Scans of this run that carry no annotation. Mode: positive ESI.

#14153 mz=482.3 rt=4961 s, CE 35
184.0;0.39  464.4;1.00

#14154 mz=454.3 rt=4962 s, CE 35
313.2;1.00  348.3;0.01  436.1;0.11

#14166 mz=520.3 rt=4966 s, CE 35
184.0;1.00  502.3;0.59

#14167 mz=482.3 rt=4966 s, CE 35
184.0;0.37  464.3;1.00

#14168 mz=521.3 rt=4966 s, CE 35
184.0;1.00  185.0;0.24  502.5;0.20  503.4;0.67

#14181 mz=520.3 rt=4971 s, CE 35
184.0;1.00  502.4;0.63

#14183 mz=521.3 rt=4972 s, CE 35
184.0;1.00  184.9;0.32  285.1;0.01  382.2;0.01  463.5;0.01  476.9;0.02  485.5;0.01  489.3;0.01  503.4;0.88

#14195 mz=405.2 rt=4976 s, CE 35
119.0;0.02  135.1;0.02  136.8;0.03  154.9;0.09  163.0;0.02  172.7;0.02  187.2;0.03  215.1;0.17  217.2;0.01  233.1;0.42  251.1;0.08  289.2;0.07  293.2;0.02  307.2;1.00  313.1;0.02  326.3;0.02  341.2;0.02  342.4;0.02  355.1;0.02  356.1;0.01  360.1;0.02  361.2;0.03  362.4;0.03  363.9;0.01  369.4;0.03  377.1;0.03  386.5;0.06  387.3;0.41

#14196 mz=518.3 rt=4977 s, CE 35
152.8;0.01  163.0;0.01  184.0;0.47  299.3;0.01  326.2;0.01  334.3;0.02  364.8;0.02  370.3;0.01  394.4;0.01  413.2;0.02  424.2;0.01  428.2;0.01  444.2;0.01  482.4;0.02  487.1;0.03  490.2;0.01  500.3;1.00  501.1;0.01

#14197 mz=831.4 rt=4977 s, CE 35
342.1;0.13  417.4;0.24  445.7;0.16  523.1;0.13  541.3;0.72  559.3;0.70  593.3;0.16  613.3;0.11  631.6;0.32  649.3;0.32  650.4;0.13  651.8;0.11  667.3;0.14  668.5;0.11  669.6;0.12  680.1;0.13  705.6;0.13  715.2;0.31  724.9;0.14  727.7;0.11  744.5;0.13  759.2;0.14  777.4;0.25  794.2;0.20  795.2;0.74  807.7;0.15  812.8;0.98  813.6;1.00

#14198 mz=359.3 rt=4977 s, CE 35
121.1;0.02  135.2;0.02  136.8;0.03  145.0;0.02  151.1;0.02  160.1;0.02  191.0;0.03  213.4;0.02  231.3;0.03  232.9;0.02  245.6;0.03  247.2;0.07  247.9;0.02  251.2;0.24  259.2;0.02  265.2;0.05  271.1;0.02  285.4;0.02  309.2;0.03  313.4;0.04  315.2;0.05  323.4;0.03  329.8;0.02  331.2;0.03  341.2;1.00  342.2;0.05  349.8;0.03  359.4;0.02

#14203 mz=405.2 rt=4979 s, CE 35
135.0;0.02  136.0;0.01  153.0;0.01  154.9;0.05  173.0;0.03  184.8;0.02  205.1;0.02  215.1;0.22  217.2;0.02  233.2;0.51  251.2;0.02  263.3;0.02  275.1;0.01  289.3;0.04  307.2;1.00  331.1;0.02  341.5;0.02  342.4;0.03  345.1;0.04  351.4;0.01  356.2;0.01  358.7;0.02  368.9;0.01  373.9;0.01  375.0;0.02  376.0;0.03  387.1;0.58  388.1;0.02

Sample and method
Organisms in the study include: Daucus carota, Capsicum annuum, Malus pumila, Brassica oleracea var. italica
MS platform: LTQ-FT (Thermo Fisher Scientific)
Sample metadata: tissue: stalk and floret; organism: Brassica oleracea var. italica; isolate: KDRI2022_SE62_KP002
Dataset: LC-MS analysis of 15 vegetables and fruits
